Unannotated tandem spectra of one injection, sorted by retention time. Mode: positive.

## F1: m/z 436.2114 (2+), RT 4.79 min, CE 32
Mz 201.1235 Int 100
Mz 110.0715 Int 92
Mz 86.0965 Int 69
Mz 129.1023 Int 49
Mz 84.0810 Int 42
Mz 156.0766 Int 29
Mz 202.1267 Int 27
Mz 504.6017 Int 22
Mz 504.9386 Int 20
Mz 70.0651 Int 17
Mz 159.0764 Int 16
Mz 88.0392 Int 15
Mz 141.1026 Int 14
Mz 203.1294 Int 12

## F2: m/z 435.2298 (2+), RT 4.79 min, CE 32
Mz 201.1236 Int 100
Mz 203.1286 Int 48
Mz 202.1272 Int 45
Mz 86.0965 Int 44
Mz 110.0716 Int 34
Mz 205.0816 Int 33
Mz 207.0862 Int 24
Mz 231.1229 Int 22
Mz 206.0854 Int 22
Mz 229.1183 Int 22
Mz 346.1510 Int 18
Mz 230.1217 Int 16
Mz 88.0391 Int 13
Mz 129.1031 Int 13

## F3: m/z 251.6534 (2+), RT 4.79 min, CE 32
Mz 138.0528 Int 100
Mz 154.0841 Int 51
Mz 86.0965 Int 47
Mz 130.0866 Int 31
Mz 147.1130 Int 29
Mz 84.0809 Int 18
Mz 197.1280 Int 16
Mz 129.1019 Int 10
Mz 84.0445 Int 8
Mz 260.1974 Int 7
Mz 129.0666 Int 6
Mz 139.0562 Int 4
Mz 215.1394 Int 3
Mz 155.0878 Int 3

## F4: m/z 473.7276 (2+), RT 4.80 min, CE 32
Mz 159.0764 Int 100
Mz 129.1024 Int 86
Mz 141.0662 Int 81
Mz 187.0721 Int 78
Mz 72.0811 Int 70
Mz 84.0445 Int 38
Mz 84.0811 Int 37
Mz 102.0552 Int 37
Mz 760.3812 Int 35
Mz 110.0708 Int 25
Mz 240.1367 Int 24
Mz 361.2104 Int 23
Mz 124.0399 Int 22
Mz 239.1520 Int 21

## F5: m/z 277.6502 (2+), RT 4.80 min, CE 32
Mz 74.0601 Int 100
Mz 110.0714 Int 98
Mz 120.0810 Int 49
Mz 116.0706 Int 35
Mz 338.1824 Int 28
Mz 251.1507 Int 25
Mz 84.0443 Int 24
Mz 86.0965 Int 23
Mz 453.2451 Int 20
Mz 161.0921 Int 19
Mz 235.1190 Int 17
Mz 320.1732 Int 14
Mz 56.0498 Int 14
Mz 253.1311 Int 13

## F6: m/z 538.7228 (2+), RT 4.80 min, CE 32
Mz 110.0716 Int 100
Mz 86.0964 Int 56
Mz 84.0810 Int 52
Mz 112.1123 Int 45
Mz 129.1029 Int 45
Mz 156.0774 Int 30
Mz 84.0455 Int 30
Mz 410.3086 Int 27
Mz 129.1388 Int 26
Mz 520.4205 Int 23
Mz 289.0905 Int 20
Mz 102.0546 Int 18
Mz 101.0708 Int 18
Mz 136.0784 Int 17

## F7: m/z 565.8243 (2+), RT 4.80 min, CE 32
Mz 129.1023 Int 100
Mz 565.8245 Int 89
Mz 84.0808 Int 31
Mz 86.0965 Int 28
Mz 444.7612 Int 18
Mz 186.1237 Int 17
Mz 647.3347 Int 13
Mz 240.1340 Int 13
Mz 548.2719 Int 11
Mz 147.0767 Int 11
Mz 215.1387 Int 11
Mz 234.1086 Int 11
Mz 419.2243 Int 10
Mz 760.4199 Int 9

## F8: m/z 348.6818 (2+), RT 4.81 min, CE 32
Mz 129.1022 Int 100
Mz 625.3185 Int 67
Mz 244.1288 Int 54
Mz 226.1190 Int 39
Mz 357.2121 Int 33
Mz 84.0812 Int 30
Mz 86.0966 Int 28
Mz 348.6803 Int 27
Mz 182.0810 Int 27
Mz 198.1246 Int 25
Mz 172.0372 Int 24
Mz 136.0753 Int 22
Mz 269.1103 Int 19
Mz 201.1230 Int 18

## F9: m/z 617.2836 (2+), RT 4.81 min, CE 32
Mz 147.0766 Int 100
Mz 617.2852 Int 98
Mz 130.0500 Int 94
Mz 234.1086 Int 81
Mz 102.0551 Int 72
Mz 259.0927 Int 53
Mz 129.1024 Int 34
Mz 355.1607 Int 34
Mz 552.7623 Int 30
Mz 975.4781 Int 25
Mz 217.0818 Int 23
Mz 101.0712 Int 20
Mz 240.1339 Int 18
Mz 576.3002 Int 16

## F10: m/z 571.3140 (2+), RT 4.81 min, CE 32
Mz 571.3132 Int 100
Mz 253.0932 Int 96
Mz 110.0714 Int 76
Mz 201.1236 Int 64
Mz 368.1208 Int 35
Mz 86.0965 Int 35
Mz 129.1022 Int 28
Mz 225.0990 Int 22
Mz 84.0808 Int 17
Mz 236.0659 Int 16
Mz 457.2729 Int 16
Mz 235.0821 Int 13
Mz 562.3138 Int 12
Mz 913.5188 Int 12

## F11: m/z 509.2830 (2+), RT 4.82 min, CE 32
Mz 129.1024 Int 100
Mz 147.0765 Int 97
Mz 130.0500 Int 81
Mz 509.2817 Int 46
Mz 84.0445 Int 45
Mz 237.1346 Int 40
Mz 84.0809 Int 36
Mz 110.0715 Int 33
Mz 240.1356 Int 27
Mz 500.2762 Int 21
Mz 101.0710 Int 20
Mz 166.0614 Int 20
Mz 72.0809 Int 19
Mz 186.1237 Int 15

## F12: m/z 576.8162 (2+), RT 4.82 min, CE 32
Mz 576.8152 Int 100
Mz 129.1024 Int 28
Mz 86.0965 Int 25
Mz 84.0809 Int 14
Mz 782.4042 Int 11
Mz 110.0714 Int 11
Mz 669.3139 Int 9
Mz 215.1389 Int 8
Mz 84.0445 Int 8
Mz 910.5009 Int 8
Mz 455.7519 Int 7
Mz 342.1641 Int 7
Mz 130.0499 Int 6
Mz 479.2215 Int 5

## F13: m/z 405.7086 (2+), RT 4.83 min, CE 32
Mz 110.0716 Int 100
Mz 383.7129 Int 64
Mz 86.0963 Int 54
Mz 129.1018 Int 49
Mz 156.0779 Int 39
Mz 84.0807 Int 38
Mz 227.1382 Int 28
Mz 384.2184 Int 26
Mz 136.0863 Int 19
Mz 112.1117 Int 18
Mz 164.0813 Int 18
Mz 292.1367 Int 16
Mz 95.0607 Int 14
Mz 88.0387 Int 14

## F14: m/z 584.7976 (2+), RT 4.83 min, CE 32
Mz 110.0715 Int 100
Mz 129.1024 Int 76
Mz 84.0808 Int 60
Mz 549.5845 Int 50
Mz 827.8710 Int 33
Mz 157.0975 Int 31
Mz 84.0447 Int 30
Mz 86.0968 Int 30
Mz 195.0873 Int 25
Mz 104.0530 Int 25
Mz 550.2469 Int 24
Mz 101.0707 Int 23
Mz 578.9255 Int 23
Mz 828.3713 Int 22

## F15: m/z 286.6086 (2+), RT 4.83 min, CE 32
Mz 130.0653 Int 100
Mz 263.6061 Int 61
Mz 253.0932 Int 46
Mz 188.0708 Int 46
Mz 110.0715 Int 46
Mz 206.0922 Int 32
Mz 159.0921 Int 20
Mz 246.0873 Int 20
Mz 170.0600 Int 19
Mz 264.1075 Int 16
Mz 254.5998 Int 15
Mz 88.0394 Int 13
Mz 225.0978 Int 13
Mz 255.0944 Int 13

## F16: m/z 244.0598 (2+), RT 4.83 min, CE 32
Mz 85.0286 Int 100
Mz 185.0819 Int 61
Mz 83.0490 Int 16
Mz 88.0396 Int 16
Mz 326.0799 Int 11
Mz 398.0602 Int 11
Mz 163.5432 Int 7
Mz 284.0699 Int 6
Mz 70.0288 Int 6
Mz 302.7862 Int 6
Mz 229.9309 Int 6
Mz 90.0550 Int 6
Mz 212.5459 Int 5
Mz 60.0813 Int 5

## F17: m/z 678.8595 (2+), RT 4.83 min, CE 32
Mz 678.8599 Int 100
Mz 201.1236 Int 24
Mz 110.0714 Int 23
Mz 129.1025 Int 20
Mz 507.2922 Int 9
Mz 564.8066 Int 9
Mz 234.1095 Int 7
Mz 130.0501 Int 7
Mz 147.0766 Int 6
Mz 621.3470 Int 6
Mz 266.1617 Int 6
Mz 159.0767 Int 6
Mz 670.3501 Int 5
Mz 565.3091 Int 5

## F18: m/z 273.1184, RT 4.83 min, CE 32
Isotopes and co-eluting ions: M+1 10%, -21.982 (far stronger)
Mz 273.1185 Int 100
Mz 216.0487 Int 6
Mz 258.9015 Int 4
Mz 160.0347 Int 3
Mz 202.9128 Int 2
Mz 230.9062 Int 1
Mz 77.9694 Int 1
Mz 62.9820 Int 1
Mz 255.1081 Int 1
Mz 158.0185 Int 1
Mz 149.0690 Int 1
Mz 144.0389 Int 1
Mz 240.8921 Int 1
Mz 229.1273 Int 1

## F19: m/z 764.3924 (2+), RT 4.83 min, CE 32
Mz 764.3936 Int 100
Mz 147.0766 Int 38
Mz 237.1347 Int 35
Mz 110.0713 Int 28
Mz 130.0504 Int 19
Mz 166.0614 Int 17
Mz 220.1068 Int 16
Mz 755.8718 Int 13
Mz 294.1571 Int 12
Mz 362.1698 Int 11
Mz 691.3540 Int 11
Mz 209.1407 Int 8
Mz 129.1028 Int 8
Mz 755.3780 Int 7

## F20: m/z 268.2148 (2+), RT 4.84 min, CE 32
Mz 81.0700 Int 100
Mz 99.0805 Int 85
Mz 268.2149 Int 75
Mz 112.1124 Int 63
Mz 201.6589 Int 42
Mz 210.1732 Int 32
Mz 419.3403 Int 31
Mz 84.0807 Int 30
Mz 259.7022 Int 25
Mz 58.0655 Int 23
Mz 291.2088 Int 21
Mz 129.1394 Int 20
Mz 98.0970 Int 19
Mz 259.2113 Int 15

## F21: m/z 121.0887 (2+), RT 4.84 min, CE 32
Mz 121.0883 Int 100
Mz 84.9598 Int 49
Mz 111.0234 Int 38
Mz 94.0651 Int 23
Mz 107.0730 Int 23
Mz 97.0078 Int 18
Mz 88.9526 Int 14
Mz 104.9481 Int 14
Mz 148.1119 Int 14
Mz 93.0700 Int 13
Mz 106.9634 Int 10
Mz 134.0968 Int 9
Mz 93.0572 Int 9
Mz 78.9970 Int 8

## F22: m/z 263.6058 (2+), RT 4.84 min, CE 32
Mz 206.0925 Int 100
Mz 110.0716 Int 71
Mz 159.0918 Int 57
Mz 246.0882 Int 41
Mz 263.6059 Int 39
Mz 88.0394 Int 30
Mz 254.5989 Int 24
Mz 255.0944 Int 24
Mz 233.5946 Int 21
Mz 274.1184 Int 21
Mz 206.5945 Int 19
Mz 253.0940 Int 14
Mz 132.0812 Int 13
Mz 190.0624 Int 12

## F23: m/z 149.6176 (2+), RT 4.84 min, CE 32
Mz 84.9598 Int 100
Mz 89.0727 Int 79
Mz 103.0889 Int 77
Mz 94.0654 Int 59
Mz 105.9354 Int 49
Mz 121.0292 Int 49
Mz 112.1124 Int 34
Mz 82.0653 Int 31
Mz 106.9920 Int 25
Mz 55.9349 Int 24
Mz 215.9643 Int 17
Mz 93.0135 Int 16
Mz 72.9368 Int 15
Mz 71.9294 Int 13

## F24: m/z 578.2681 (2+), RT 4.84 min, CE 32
Mz 86.0965 Int 100
Mz 755.8709 Int 83
Mz 756.3634 Int 59
Mz 504.2462 Int 59
Mz 129.1024 Int 56
Mz 84.0809 Int 42
Mz 504.5810 Int 42
Mz 110.0713 Int 33
Mz 756.8588 Int 30
Mz 216.0984 Int 27
Mz 105.0660 Int 24
Mz 101.0710 Int 21
Mz 504.9145 Int 19
Mz 686.3847 Int 18

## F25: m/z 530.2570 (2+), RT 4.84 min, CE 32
Mz 129.1024 Int 100
Mz 530.2524 Int 62
Mz 110.0717 Int 59
Mz 84.0809 Int 46
Mz 120.0807 Int 46
Mz 133.0613 Int 43
Mz 84.0445 Int 36
Mz 244.0927 Int 30
Mz 86.0965 Int 30
Mz 136.0759 Int 28
Mz 558.3334 Int 24
Mz 88.0394 Int 18
Mz 816.4278 Int 17
Mz 186.1236 Int 16

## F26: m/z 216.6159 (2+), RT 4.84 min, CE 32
Mz 102.0551 Int 100
Mz 84.0445 Int 87
Mz 181.0611 Int 85
Mz 88.0394 Int 43
Mz 157.0611 Int 39
Mz 98.0237 Int 34
Mz 172.0608 Int 30
Mz 154.0500 Int 28
Mz 139.0501 Int 21
Mz 202.9641 Int 20
Mz 85.0286 Int 20
Mz 136.0395 Int 17
Mz 133.0612 Int 13
Mz 199.0713 Int 13

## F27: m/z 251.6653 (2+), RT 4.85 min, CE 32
Mz 138.0527 Int 100
Mz 154.0840 Int 55
Mz 139.0554 Int 4
Mz 155.0879 Int 4
Mz 152.0705 Int 3
Mz 62.7805 Int 2

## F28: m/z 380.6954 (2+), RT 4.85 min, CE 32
Mz 72.0809 Int 100
Mz 129.1024 Int 69
Mz 226.1190 Int 31
Mz 70.0289 Int 27
Mz 240.1342 Int 20
Mz 145.0609 Int 18
Mz 239.1501 Int 18
Mz 173.0560 Int 17
Mz 84.0809 Int 15
Mz 472.2435 Int 15
Mz 361.2084 Int 15
Mz 118.0862 Int 14
Mz 489.2669 Int 13
Mz 471.2561 Int 12

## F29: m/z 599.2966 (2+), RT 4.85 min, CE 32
Mz 599.2978 Int 100
Mz 186.1239 Int 60
Mz 110.0714 Int 36
Mz 214.1187 Int 22
Mz 984.4782 Int 18
Mz 169.0973 Int 12
Mz 141.1023 Int 12
Mz 885.4091 Int 10
Mz 590.2939 Int 10
Mz 127.0869 Int 9
Mz 546.7758 Int 9
Mz 590.7900 Int 9
Mz 243.1088 Int 7
Mz 492.7405 Int 7

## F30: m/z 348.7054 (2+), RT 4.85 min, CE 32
Mz 86.0965 Int 100
Mz 110.0714 Int 43
Mz 583.3152 Int 22
Mz 348.7059 Int 20
Mz 129.1020 Int 14
Mz 284.1734 Int 10
Mz 266.1599 Int 8
Mz 84.0810 Int 8
Mz 156.0772 Int 8
Mz 261.0617 Int 6
Mz 226.1202 Int 6
Mz 468.2921 Int 5
Mz 164.0825 Int 5
Mz 584.3190 Int 5

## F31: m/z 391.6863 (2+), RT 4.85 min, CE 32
Mz 391.6864 Int 100
Mz 72.0809 Int 54
Mz 129.1024 Int 18
Mz 342.1519 Int 17
Mz 383.1752 Int 11
Mz 101.0710 Int 9
Mz 240.1333 Int 8
Mz 239.1504 Int 7
Mz 84.0809 Int 7
Mz 334.1723 Int 7
Mz 683.3032 Int 6
Mz 149.0234 Int 5
Mz 118.0863 Int 5
Mz 70.0289 Int 5

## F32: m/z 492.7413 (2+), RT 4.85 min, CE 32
Mz 492.7410 Int 100
Mz 110.0714 Int 77
Mz 72.0808 Int 43
Mz 426.2220 Int 21
Mz 483.7357 Int 18
Mz 440.2186 Int 15
Mz 201.1234 Int 14
Mz 229.1188 Int 10
Mz 742.3735 Int 10
Mz 484.2375 Int 9
Mz 378.6861 Int 9
Mz 426.7239 Int 7
Mz 449.2251 Int 7
Mz 714.3798 Int 6

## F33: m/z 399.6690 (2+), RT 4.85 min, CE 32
Mz 110.0715 Int 100
Mz 72.0809 Int 99
Mz 186.1237 Int 63
Mz 492.7416 Int 53
Mz 443.2078 Int 33
Mz 388.5159 Int 29
Mz 127.0867 Int 24
Mz 493.2426 Int 20
Mz 141.1021 Int 19
Mz 388.8490 Int 18
Mz 169.0972 Int 18
Mz 426.2211 Int 16
Mz 378.6853 Int 15
Mz 399.6695 Int 14

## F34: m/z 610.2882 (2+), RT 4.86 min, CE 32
Mz 610.2892 Int 100
Mz 110.0715 Int 10
Mz 186.1240 Int 9
Mz 557.7675 Int 8
Mz 601.7799 Int 6
Mz 543.7690 Int 5
Mz 489.2382 Int 5
Mz 214.1184 Int 4
Mz 558.2670 Int 4
Mz 566.7757 Int 3
Mz 601.2874 Int 3
Mz 498.2436 Int 3
Mz 475.2382 Int 3
Mz 602.2742 Int 2

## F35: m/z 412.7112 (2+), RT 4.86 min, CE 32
Mz 110.0714 Int 100
Mz 72.0809 Int 67
Mz 147.0765 Int 47
Mz 368.1727 Int 43
Mz 129.1024 Int 34
Mz 130.0498 Int 33
Mz 136.0756 Int 30
Mz 347.1670 Int 30
Mz 84.0809 Int 27
Mz 186.1245 Int 25
Mz 84.0447 Int 23
Mz 100.0757 Int 21
Mz 87.0555 Int 20
Mz 70.0288 Int 19

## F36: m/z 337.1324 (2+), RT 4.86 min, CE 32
Mz 130.0655 Int 100
Mz 253.0932 Int 60
Mz 120.0657 Int 53
Mz 368.1185 Int 37
Mz 110.0713 Int 33
Mz 74.0601 Int 31
Mz 263.0596 Int 23
Mz 263.6052 Int 19
Mz 102.0551 Int 17
Mz 129.1023 Int 12
Mz 225.0967 Int 12
Mz 209.0911 Int 12
Mz 84.0441 Int 11
Mz 72.0810 Int 10

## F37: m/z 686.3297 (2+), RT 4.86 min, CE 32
Mz 686.3306 Int 100
Mz 129.1022 Int 39
Mz 110.0720 Int 18
Mz 157.0975 Int 14
Mz 185.0930 Int 14
Mz 186.1250 Int 10
Mz 101.0710 Int 9
Mz 677.8088 Int 7
Mz 665.9548 Int 6
Mz 130.0498 Int 6
Mz 665.6375 Int 6
Mz 216.0976 Int 6
Mz 681.3029 Int 6
Mz 621.2740 Int 6

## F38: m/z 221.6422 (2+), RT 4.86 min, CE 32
Mz 197.1024 Int 100
Mz 214.1301 Int 99
Mz 116.0704 Int 98
Mz 70.0654 Int 84
Mz 86.0964 Int 31
Mz 132.0805 Int 23
Mz 299.2212 Int 20
Mz 104.1074 Int 19
Mz 212.2104 Int 12
Mz 161.0114 Int 12
Mz 178.0873 Int 10
Mz 123.1174 Int 10
Mz 227.6660 Int 9
Mz 111.9689 Int 9

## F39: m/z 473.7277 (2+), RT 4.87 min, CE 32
Mz 159.0765 Int 100
Mz 141.0660 Int 84
Mz 129.1025 Int 72
Mz 187.0720 Int 70
Mz 72.0809 Int 69
Mz 102.0549 Int 39
Mz 760.3919 Int 36
Mz 240.1342 Int 32
Mz 84.0445 Int 31
Mz 361.2063 Int 26
Mz 84.0809 Int 25
Mz 239.1514 Int 22
Mz 118.0862 Int 22
Mz 380.6955 Int 21

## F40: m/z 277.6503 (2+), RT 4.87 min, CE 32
Mz 110.0718 Int 100
Mz 84.0809 Int 91
Mz 252.1366 Int 88
Mz 218.8682 Int 81
Mz 129.1026 Int 79
Mz 235.1724 Int 78
Mz 205.9871 Int 77
Mz 70.0285 Int 70
Mz 143.0031 Int 63
Mz 124.9920 Int 55
Mz 128.0732 Int 52
Mz 72.0815 Int 52
Mz 231.1117 Int 51
Mz 280.1292 Int 45

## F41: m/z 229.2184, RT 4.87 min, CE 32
Mz 116.0706 Int 100
Mz 86.0964 Int 53
Mz 70.0653 Int 8
Mz 69.0700 Int 2

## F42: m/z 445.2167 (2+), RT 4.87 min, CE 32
Mz 72.0809 Int 100
Mz 355.1614 Int 64
Mz 129.1024 Int 64
Mz 84.0444 Int 37
Mz 361.2079 Int 24
Mz 240.1342 Int 23
Mz 337.1516 Int 22
Mz 118.0863 Int 21
Mz 102.0551 Int 20
Mz 489.2675 Int 20
Mz 239.1507 Int 18
Mz 472.2453 Int 18
Mz 84.0807 Int 18
Mz 383.1546 Int 16

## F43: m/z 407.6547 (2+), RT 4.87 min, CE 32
Mz 72.0809 Int 100
Mz 349.1162 Int 49
Mz 407.6533 Int 40
Mz 84.0808 Int 26
Mz 70.0288 Int 23
Mz 350.1410 Int 22
Mz 358.1195 Int 19
Mz 118.0867 Int 17
Mz 398.6489 Int 16
Mz 313.1250 Int 15
Mz 129.1021 Int 15
Mz 291.6029 Int 13
Mz 349.6184 Int 13
Mz 127.0505 Int 10

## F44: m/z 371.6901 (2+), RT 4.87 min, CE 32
Mz 72.0808 Int 100
Mz 110.0714 Int 54
Mz 156.0769 Int 37
Mz 186.1238 Int 36
Mz 449.2256 Int 23
Mz 359.5047 Int 20
Mz 127.0867 Int 18
Mz 399.6902 Int 18
Mz 226.1186 Int 17
Mz 359.8389 Int 15
Mz 449.7253 Int 15
Mz 335.1691 Int 14
Mz 141.1022 Int 12
Mz 87.0553 Int 12

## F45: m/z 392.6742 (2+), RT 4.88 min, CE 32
Mz 72.0809 Int 100
Mz 383.6722 Int 39
Mz 129.1027 Int 27
Mz 342.6530 Int 19
Mz 84.0810 Int 14
Mz 101.0707 Int 14
Mz 384.1726 Int 13
Mz 70.0286 Int 11
Mz 118.0857 Int 11
Mz 226.1195 Int 11
Mz 73.0840 Int 10
Mz 360.6721 Int 8
Mz 334.6802 Int 7
Mz 84.0449 Int 7

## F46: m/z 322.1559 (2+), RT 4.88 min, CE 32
Mz 129.1023 Int 100
Mz 70.0289 Int 88
Mz 72.0809 Int 83
Mz 226.1186 Int 61
Mz 372.1876 Int 39
Mz 145.0611 Int 34
Mz 173.0560 Int 30
Mz 240.1345 Int 27
Mz 101.0712 Int 27
Mz 84.0809 Int 27
Mz 355.1602 Int 26
Mz 528.2780 Int 22
Mz 322.1558 Int 21
Mz 84.0443 Int 20

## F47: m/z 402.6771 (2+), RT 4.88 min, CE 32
Mz 402.6755 Int 100
Mz 72.0811 Int 30
Mz 782.3608 Int 26
Mz 70.0288 Int 13
Mz 435.2323 Int 12
Mz 392.6739 Int 12
Mz 568.2681 Int 12
Mz 84.0808 Int 10
Mz 110.0716 Int 10
Mz 353.1403 Int 10
Mz 667.3322 Int 10
Mz 344.1224 Int 9
Mz 86.0965 Int 8
Mz 783.3512 Int 8

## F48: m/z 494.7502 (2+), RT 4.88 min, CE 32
Mz 555.5879 Int 100
Mz 70.0653 Int 87
Mz 86.0965 Int 82
Mz 72.0809 Int 65
Mz 110.0714 Int 53
Mz 129.1023 Int 38
Mz 555.9069 Int 31
Mz 84.0808 Int 28
Mz 187.1442 Int 28
Mz 201.1235 Int 25
Mz 173.1287 Int 25
Mz 784.3527 Int 21
Mz 183.1140 Int 20
Mz 84.0444 Int 18

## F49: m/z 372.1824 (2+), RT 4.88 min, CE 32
Mz 72.0809 Int 100
Mz 110.0715 Int 51
Mz 156.0770 Int 34
Mz 360.1732 Int 32
Mz 186.1240 Int 31
Mz 450.2283 Int 27
Mz 127.0869 Int 17
Mz 226.1187 Int 16
Mz 400.6931 Int 14
Mz 73.0845 Int 13
Mz 336.8390 Int 13
Mz 129.1029 Int 12
Mz 87.0553 Int 11
Mz 141.1026 Int 11

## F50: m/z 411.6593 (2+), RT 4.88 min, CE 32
Mz 72.0809 Int 100
Mz 379.6511 Int 91
Mz 110.0712 Int 60
Mz 370.6447 Int 53
Mz 129.1026 Int 52
Mz 70.0288 Int 50
Mz 201.1248 Int 46
Mz 86.0965 Int 44
Mz 353.1171 Int 34
Mz 361.6346 Int 29
Mz 84.0805 Int 29
Mz 380.1514 Int 24
Mz 501.7757 Int 23
Mz 156.0772 Int 23

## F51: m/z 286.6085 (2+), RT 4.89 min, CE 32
Mz 110.0717 Int 100
Mz 72.0809 Int 45
Mz 130.0654 Int 33
Mz 156.0759 Int 33
Mz 129.1024 Int 28
Mz 70.0650 Int 25
Mz 111.0743 Int 25
Mz 188.0719 Int 19
Mz 253.0921 Int 17
Mz 86.0968 Int 16
Mz 240.1382 Int 16
Mz 157.0804 Int 15
Mz 211.1081 Int 14
Mz 206.0949 Int 13

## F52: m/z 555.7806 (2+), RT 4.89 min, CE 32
Mz 186.1240 Int 100
Mz 555.7809 Int 87
Mz 214.1186 Int 35
Mz 156.0770 Int 35
Mz 897.4439 Int 32
Mz 110.0716 Int 28
Mz 141.1025 Int 21
Mz 169.0975 Int 20
Mz 798.3749 Int 19
Mz 449.2247 Int 15
Mz 127.0867 Int 14
Mz 898.4465 Int 12
Mz 669.3306 Int 11
Mz 201.1227 Int 8

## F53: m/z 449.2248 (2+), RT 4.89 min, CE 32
Mz 449.2253 Int 100
Mz 72.0809 Int 57
Mz 110.0715 Int 42
Mz 156.0770 Int 40
Mz 201.1237 Int 17
Mz 335.1695 Int 12
Mz 229.1185 Int 10
Mz 669.3333 Int 7
Mz 742.3742 Int 6
Mz 102.0551 Int 5
Mz 399.6909 Int 5
Mz 183.1132 Int 5
Mz 239.1517 Int 5
Mz 267.1083 Int 5

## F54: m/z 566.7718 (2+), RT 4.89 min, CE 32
Mz 566.7720 Int 100
Mz 498.2423 Int 44
Mz 498.7426 Int 18
Mz 186.1241 Int 12
Mz 110.0714 Int 11
Mz 433.7223 Int 5
Mz 214.1188 Int 5
Mz 558.2638 Int 4
Mz 156.0768 Int 4
Mz 489.7316 Int 3
Mz 489.2369 Int 3
Mz 141.1022 Int 3
Mz 973.5039 Int 2
Mz 169.0962 Int 2

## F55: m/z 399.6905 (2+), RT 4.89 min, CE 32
Mz 110.0714 Int 100
Mz 399.6875 Int 84
Mz 72.0809 Int 53
Mz 156.0772 Int 37
Mz 390.6840 Int 35
Mz 186.1256 Int 22
Mz 492.7431 Int 18
Mz 183.1134 Int 16
Mz 388.5121 Int 14
Mz 443.2073 Int 13
Mz 102.0551 Int 12
Mz 201.1232 Int 11
Mz 391.1846 Int 11
Mz 643.3022 Int 10

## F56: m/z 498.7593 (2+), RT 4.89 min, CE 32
Mz 498.7592 Int 100
Mz 72.0809 Int 80
Mz 171.1492 Int 49
Mz 156.0769 Int 34
Mz 110.0714 Int 30
Mz 798.3743 Int 24
Mz 199.1441 Int 16
Mz 449.2260 Int 13
Mz 669.3319 Int 8
Mz 201.1240 Int 8
Mz 799.3709 Int 8
Mz 661.3127 Int 6
Mz 841.4424 Int 6
Mz 399.6909 Int 5

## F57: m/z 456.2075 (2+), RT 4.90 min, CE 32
Mz 447.2036 Int 100
Mz 70.0652 Int 65
Mz 72.0807 Int 57
Mz 84.0443 Int 43
Mz 129.1025 Int 41
Mz 112.0874 Int 41
Mz 102.0549 Int 37
Mz 447.7060 Int 32
Mz 397.6732 Int 29
Mz 110.0717 Int 28
Mz 355.1641 Int 23
Mz 84.0811 Int 17
Mz 201.1261 Int 15
Mz 391.6886 Int 14

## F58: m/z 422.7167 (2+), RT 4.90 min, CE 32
Mz 195.0879 Int 100
Mz 201.1238 Int 93
Mz 308.1721 Int 79
Mz 110.0716 Int 75
Mz 290.1609 Int 63
Mz 616.3163 Int 41
Mz 86.0963 Int 39
Mz 72.0810 Int 34
Mz 136.0757 Int 29
Mz 182.0819 Int 19
Mz 171.1499 Int 16
Mz 84.0439 Int 16
Mz 116.0702 Int 15
Mz 348.1658 Int 15

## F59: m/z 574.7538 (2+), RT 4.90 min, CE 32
Mz 574.7557 Int 100
Mz 347.1657 Int 37
Mz 368.1764 Int 26
Mz 110.0714 Int 22
Mz 506.2252 Int 14
Mz 566.2436 Int 13
Mz 338.6526 Int 12
Mz 347.6664 Int 10
Mz 565.7510 Int 9
Mz 156.0770 Int 9
Mz 368.6776 Int 7
Mz 396.1519 Int 7
Mz 497.2186 Int 7
Mz 432.7008 Int 7

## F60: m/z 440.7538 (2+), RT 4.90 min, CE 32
Mz 110.0716 Int 100
Mz 72.0809 Int 76
Mz 156.0772 Int 31
Mz 201.1232 Int 29
Mz 412.2427 Int 25
Mz 426.2235 Int 21
Mz 431.2139 Int 19
Mz 139.0867 Int 18
Mz 167.0816 Int 17
Mz 229.1176 Int 15
Mz 129.1021 Int 14
Mz 431.7147 Int 14
Mz 426.7231 Int 12
Mz 70.0654 Int 11

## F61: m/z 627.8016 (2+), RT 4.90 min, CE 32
Mz 627.8019 Int 100
Mz 186.1238 Int 77
Mz 156.0770 Int 36
Mz 214.1187 Int 28
Mz 110.0715 Int 28
Mz 618.7985 Int 28
Mz 619.2941 Int 22
Mz 141.1024 Int 17
Mz 256.1295 Int 16
Mz 169.0972 Int 15
Mz 1041.4847 Int 15
Mz 521.2503 Int 12
Mz 127.0867 Int 11
Mz 942.4195 Int 10

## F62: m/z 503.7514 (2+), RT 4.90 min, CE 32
Mz 72.0808 Int 100
Mz 110.0714 Int 99
Mz 100.0758 Int 85
Mz 503.7521 Int 74
Mz 156.0768 Int 57
Mz 310.1764 Int 36
Mz 907.4269 Int 36
Mz 808.3574 Int 26
Mz 213.1236 Int 25
Mz 102.0552 Int 23
Mz 70.0652 Int 23
Mz 454.2202 Int 22
Mz 84.0445 Int 16
Mz 126.0554 Int 15

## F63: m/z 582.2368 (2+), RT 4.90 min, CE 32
Mz 110.0715 Int 100
Mz 186.1237 Int 93
Mz 530.7342 Int 45
Mz 84.0444 Int 41
Mz 156.0768 Int 35
Mz 214.1189 Int 33
Mz 573.7360 Int 33
Mz 560.2390 Int 32
Mz 462.2060 Int 32
Mz 524.2308 Int 24
Mz 112.0867 Int 24
Mz 141.1021 Int 24
Mz 376.1670 Int 24
Mz 84.0808 Int 23

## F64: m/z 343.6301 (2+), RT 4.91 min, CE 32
Mz 201.1234 Int 100
Mz 142.1223 Int 39
Mz 86.0962 Int 39
Mz 229.1184 Int 38
Mz 110.0712 Int 38
Mz 87.0552 Int 24
Mz 116.0702 Int 24
Mz 305.5984 Int 18
Mz 254.1509 Int 15
Mz 88.0390 Int 14
Mz 99.0079 Int 13
Mz 84.0805 Int 11
Mz 235.0811 Int 11
Mz 306.0985 Int 11

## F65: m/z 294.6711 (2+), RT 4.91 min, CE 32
Mz 86.0965 Int 100
Mz 182.0813 Int 25
Mz 136.0757 Int 9
Mz 72.0810 Int 8
Mz 165.0543 Int 5
Mz 129.1030 Int 3
Mz 249.1612 Int 2

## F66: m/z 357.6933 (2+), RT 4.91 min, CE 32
Mz 72.0806 Int 100
Mz 129.1024 Int 79
Mz 110.0718 Int 56
Mz 70.0289 Int 52
Mz 84.0810 Int 42
Mz 70.0653 Int 35
Mz 86.0967 Int 28
Mz 477.6971 Int 25
Mz 63.2971 Int 24
Mz 396.2335 Int 23
Mz 183.7732 Int 23
Mz 92.4079 Int 19

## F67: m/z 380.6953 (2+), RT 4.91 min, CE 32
Mz 72.0813 Int 100
Mz 129.1027 Int 65
Mz 173.0561 Int 24
Mz 70.0292 Int 24
Mz 240.1316 Int 23
Mz 226.1187 Int 18
Mz 472.2494 Int 18
Mz 239.1497 Int 17
Mz 489.2763 Int 17
Mz 565.6880 Int 16
Mz 101.0721 Int 16
Mz 303.9414 Int 16
Mz 299.1257 Int 15
Mz 471.2679 Int 14

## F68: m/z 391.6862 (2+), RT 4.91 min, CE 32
Mz 149.0237 Int 100
Mz 391.6832 Int 87
Mz 110.0712 Int 66
Mz 72.0810 Int 61
Mz 355.1869 Int 32
Mz 156.0768 Int 22
Mz 129.1031 Int 20
Mz 230.1402 Int 20
Mz 307.1668 Int 19
Mz 167.0339 Int 19
Mz 84.0446 Int 19
Mz 302.7967 Int 16
Mz 71.0854 Int 12
Mz 373.1983 Int 11

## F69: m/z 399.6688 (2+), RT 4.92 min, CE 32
Mz 110.0714 Int 100
Mz 156.0766 Int 51
Mz 390.6858 Int 45
Mz 72.0808 Int 33
Mz 183.1129 Int 16
Mz 201.1234 Int 14
Mz 391.1861 Int 14
Mz 186.1234 Int 14
Mz 102.0552 Int 13
Mz 84.0448 Int 13
Mz 335.1689 Int 10
Mz 492.7388 Int 9
Mz 388.5143 Int 9
Mz 443.2065 Int 8

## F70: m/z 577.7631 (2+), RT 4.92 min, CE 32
Mz 577.7682 Int 100
Mz 584.5997 Int 63
Mz 110.0715 Int 59
Mz 86.0965 Int 58
Mz 584.9285 Int 49
Mz 243.1078 Int 48
Mz 129.1026 Int 46
Mz 132.0767 Int 43
Mz 187.1443 Int 36
Mz 876.4003 Int 36
Mz 84.0445 Int 35
Mz 84.0809 Int 33
Mz 876.8925 Int 33
Mz 585.2630 Int 32

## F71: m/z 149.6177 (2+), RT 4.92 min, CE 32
Mz 84.9596 Int 100
Mz 105.9350 Int 77
Mz 89.0731 Int 68
Mz 103.0890 Int 59
Mz 94.0654 Int 53
Mz 121.0288 Int 43
Mz 82.0658 Int 39
Mz 112.1128 Int 32
Mz 111.0237 Int 31
Mz 102.9482 Int 23
Mz 178.1513 Int 20
Mz 279.7422 Int 20
Mz 218.0379 Int 18
Mz 84.0819 Int 18

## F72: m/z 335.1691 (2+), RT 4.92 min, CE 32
Mz 335.1678 Int 100
Mz 110.0715 Int 97
Mz 156.0761 Int 47
Mz 72.0810 Int 31
Mz 86.0965 Int 30
Mz 129.1018 Int 26
Mz 239.1524 Int 25
Mz 261.0606 Int 23
Mz 312.1692 Int 19
Mz 514.2621 Int 15
Mz 84.0810 Int 13
Mz 317.2129 Int 12
Mz 486.2718 Int 10
Mz 256.1742 Int 10

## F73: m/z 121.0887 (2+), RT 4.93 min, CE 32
Mz 121.0881 Int 100
Mz 84.9598 Int 66
Mz 111.0234 Int 53
Mz 97.0078 Int 26
Mz 94.0651 Int 22
Mz 107.0730 Int 21
Mz 88.9525 Int 20
Mz 104.9480 Int 19
Mz 106.9638 Int 15
Mz 93.0700 Int 14
Mz 78.9974 Int 12
Mz 148.1127 Int 11
Mz 93.0571 Int 11
Mz 93.0129 Int 10

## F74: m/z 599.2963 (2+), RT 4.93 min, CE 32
Mz 599.3014 Int 100
Mz 110.0716 Int 95
Mz 129.1021 Int 48
Mz 504.2445 Int 44
Mz 186.1247 Int 42
Mz 86.0967 Int 41
Mz 672.3639 Int 31
Mz 84.0811 Int 30
Mz 274.0920 Int 28
Mz 755.8683 Int 27
Mz 84.0445 Int 25
Mz 570.8249 Int 25
Mz 201.1259 Int 24
Mz 126.0555 Int 22

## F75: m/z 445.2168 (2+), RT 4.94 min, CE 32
Mz 84.0445 Int 100
Mz 201.1235 Int 68
Mz 110.0716 Int 55
Mz 86.0965 Int 50
Mz 130.0499 Int 31
Mz 129.1022 Int 28
Mz 72.0809 Int 17
Mz 84.0810 Int 17
Mz 101.0714 Int 17
Mz 102.0546 Int 16
Mz 241.0837 Int 16
Mz 88.0389 Int 12
Mz 147.0766 Int 11
Mz 229.1164 Int 10

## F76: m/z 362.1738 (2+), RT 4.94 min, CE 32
Mz 110.0707 Int 100
Mz 173.1281 Int 94
Mz 86.0964 Int 85
Mz 156.0763 Int 70
Mz 84.0444 Int 63
Mz 129.1026 Int 61
Mz 231.1016 Int 51
Mz 203.1036 Int 50
Mz 84.0808 Int 45
Mz 52.6613 Int 44
Mz 252.6215 Int 35
Mz 295.1863 Int 34
Mz 62.3199 Int 34

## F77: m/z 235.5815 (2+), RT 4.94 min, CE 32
Mz 235.5816 Int 100
Mz 187.0734 Int 74
Mz 199.0734 Int 64
Mz 190.5646 Int 26
Mz 199.5716 Int 23
Mz 178.0677 Int 22
Mz 227.0694 Int 16
Mz 86.0965 Int 15
Mz 163.0635 Int 13
Mz 225.0176 Int 13
Mz 213.0706 Int 12
Mz 243.0299 Int 11
Mz 226.5763 Int 10
Mz 208.0798 Int 9

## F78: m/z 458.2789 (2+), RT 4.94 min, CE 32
Mz 458.2795 Int 100
Mz 86.0965 Int 89
Mz 129.1023 Int 64
Mz 84.0808 Int 39
Mz 204.1346 Int 29
Mz 215.1394 Int 22
Mz 673.4247 Int 19
Mz 243.1342 Int 15
Mz 315.1663 Int 13
Mz 240.1337 Int 12
Mz 545.3293 Int 11
Mz 432.2458 Int 10
Mz 147.1127 Int 9
Mz 130.0863 Int 9

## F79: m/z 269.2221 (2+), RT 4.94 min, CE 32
Mz 81.0700 Int 100
Mz 99.0806 Int 75
Mz 269.2198 Int 74
Mz 210.0816 Int 60
Mz 112.1121 Int 56
Mz 84.0811 Int 30
Mz 260.7083 Int 26
Mz 202.6681 Int 25
Mz 221.1524 Int 23
Mz 211.1799 Int 23
Mz 129.1387 Int 23
Mz 421.3513 Int 22
Mz 209.0787 Int 22
Mz 58.0653 Int 19

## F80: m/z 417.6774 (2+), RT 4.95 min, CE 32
Mz 84.0445 Int 100
Mz 148.0605 Int 84
Mz 130.0496 Int 42
Mz 86.0966 Int 41
Mz 241.0807 Int 34
Mz 244.0933 Int 30
Mz 87.0555 Int 30
Mz 102.0549 Int 28
Mz 101.0708 Int 28
Mz 259.0913 Int 27
Mz 446.1523 Int 27
Mz 258.1096 Int 20
Mz 203.0665 Int 16
Mz 157.0620 Int 14

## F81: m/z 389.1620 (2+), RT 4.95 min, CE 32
Mz 150.0585 Int 100
Mz 84.0445 Int 97
Mz 129.0660 Int 87
Mz 159.0916 Int 87
Mz 106.0500 Int 79
Mz 240.0969 Int 76
Mz 130.0655 Int 56
Mz 132.1026 Int 34
Mz 132.0784 Int 33
Mz 104.0527 Int 28
Mz 212.1023 Int 28
Mz 60.0446 Int 27
Mz 195.0762 Int 27
Mz 87.0558 Int 26

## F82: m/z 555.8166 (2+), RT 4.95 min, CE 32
Mz 201.1237 Int 100
Mz 110.0715 Int 78
Mz 84.0444 Int 61
Mz 130.0504 Int 40
Mz 86.0965 Int 40
Mz 147.0766 Int 38
Mz 129.1024 Int 25
Mz 692.3610 Int 24
Mz 229.1185 Int 16
Mz 84.0811 Int 16
Mz 692.0270 Int 16
Mz 101.0711 Int 13
Mz 659.0143 Int 12
Mz 186.1249 Int 11

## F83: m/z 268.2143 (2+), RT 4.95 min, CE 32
Mz 209.0784 Int 100
Mz 81.0701 Int 12
Mz 268.2153 Int 10
Mz 99.0803 Int 9
Mz 112.1124 Int 9
Mz 107.0107 Int 5
Mz 84.0804 Int 5
Mz 210.1731 Int 4
Mz 201.6596 Int 4
Mz 291.2054 Int 3
Mz 129.1392 Int 3
Mz 259.2089 Int 3
Mz 259.7049 Int 3
Mz 58.0653 Int 3

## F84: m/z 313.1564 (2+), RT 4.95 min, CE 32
Mz 299.0619 Int 100
Mz 281.0508 Int 23
Mz 303.1218 Int 17
Mz 91.0542 Int 16
Mz 149.0234 Int 10
Mz 283.0306 Int 9
Mz 285.1126 Int 6
Mz 300.0650 Int 6
Mz 297.0440 Int 6
Mz 110.0708 Int 5
Mz 86.0958 Int 5
Mz 225.0191 Int 5
Mz 275.0193 Int 4
Mz 84.0442 Int 4

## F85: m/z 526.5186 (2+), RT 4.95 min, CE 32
Mz 110.0717 Int 100
Mz 86.0965 Int 79
Mz 84.0445 Int 59
Mz 515.2596 Int 36
Mz 515.5105 Int 36
Mz 610.3196 Int 30
Mz 526.5197 Int 27
Mz 553.7749 Int 26
Mz 129.1024 Int 24
Mz 515.7620 Int 21
Mz 84.0809 Int 20
Mz 225.0987 Int 17
Mz 610.8177 Int 16
Mz 101.0712 Int 16

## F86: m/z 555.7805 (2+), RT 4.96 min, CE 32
Mz 201.1237 Int 100
Mz 110.0715 Int 74
Mz 84.0445 Int 62
Mz 130.0499 Int 42
Mz 86.0966 Int 40
Mz 147.0764 Int 36
Mz 129.1022 Int 24
Mz 692.3630 Int 21
Mz 692.0594 Int 19
Mz 229.1175 Int 18
Mz 659.0093 Int 17
Mz 101.0708 Int 16
Mz 653.3315 Int 16
Mz 84.0809 Int 16

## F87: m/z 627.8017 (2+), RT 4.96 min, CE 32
Mz 627.8027 Int 100
Mz 186.1238 Int 69
Mz 110.0715 Int 30
Mz 156.0770 Int 28
Mz 214.1187 Int 27
Mz 1041.4878 Int 18
Mz 256.1292 Int 17
Mz 141.1025 Int 15
Mz 169.0974 Int 14
Mz 521.2462 Int 14
Mz 618.7960 Int 13
Mz 127.0869 Int 11
Mz 619.2935 Int 11
Mz 942.4086 Int 11

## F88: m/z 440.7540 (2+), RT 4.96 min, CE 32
Mz 440.7557 Int 100
Mz 139.0866 Int 25
Mz 412.2458 Int 23
Mz 129.1025 Int 20
Mz 167.0817 Int 19
Mz 110.0719 Int 17
Mz 82.0653 Int 14
Mz 201.1239 Int 14
Mz 70.0650 Int 12
Mz 84.0804 Int 11
Mz 116.0701 Int 10
Mz 412.7425 Int 10
Mz 86.0964 Int 10
Mz 442.2751 Int 10

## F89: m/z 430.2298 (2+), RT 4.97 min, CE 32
Mz 72.0809 Int 100
Mz 171.1494 Int 69
Mz 661.3160 Int 37
Mz 199.1443 Int 25
Mz 532.2735 Int 15
Mz 201.1236 Int 10
Mz 662.3171 Int 9
Mz 183.1130 Int 8
Mz 760.3856 Int 6
Mz 229.1186 Int 5
Mz 70.0653 Int 5
Mz 112.0868 Int 5
Mz 416.1769 Int 5
Mz 172.1527 Int 4

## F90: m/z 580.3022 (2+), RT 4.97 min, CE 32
Mz 231.0982 Int 100
Mz 110.0716 Int 93
Mz 129.1025 Int 92
Mz 203.1020 Int 86
Mz 580.3013 Int 66
Mz 360.1418 Int 53
Mz 201.1231 Int 53
Mz 588.3096 Int 47
Mz 84.0444 Int 46
Mz 86.0965 Int 45
Mz 84.0812 Int 43
Mz 147.0766 Int 39
Mz 226.1202 Int 32
Mz 130.0503 Int 32

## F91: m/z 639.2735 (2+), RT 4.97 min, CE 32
Mz 497.0753 Int 100
Mz 329.0222 Int 90
Mz 603.1171 Int 62
Mz 391.0347 Int 31
Mz 347.0327 Int 15
Mz 110.0713 Int 12
Mz 133.0606 Int 10
Mz 390.0278 Int 10
Mz 244.0930 Int 9
Mz 129.1019 Int 9
Mz 138.0549 Int 8
Mz 218.1499 Int 7
Mz 330.0251 Int 6
Mz 302.0342 Int 6

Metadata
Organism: Homo sapiens
Acquired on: Thermo Q Exactive HF-X Orbitrap
Material: seminal plasma
Birth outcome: Live birth
Clinical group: low semen quality
Sample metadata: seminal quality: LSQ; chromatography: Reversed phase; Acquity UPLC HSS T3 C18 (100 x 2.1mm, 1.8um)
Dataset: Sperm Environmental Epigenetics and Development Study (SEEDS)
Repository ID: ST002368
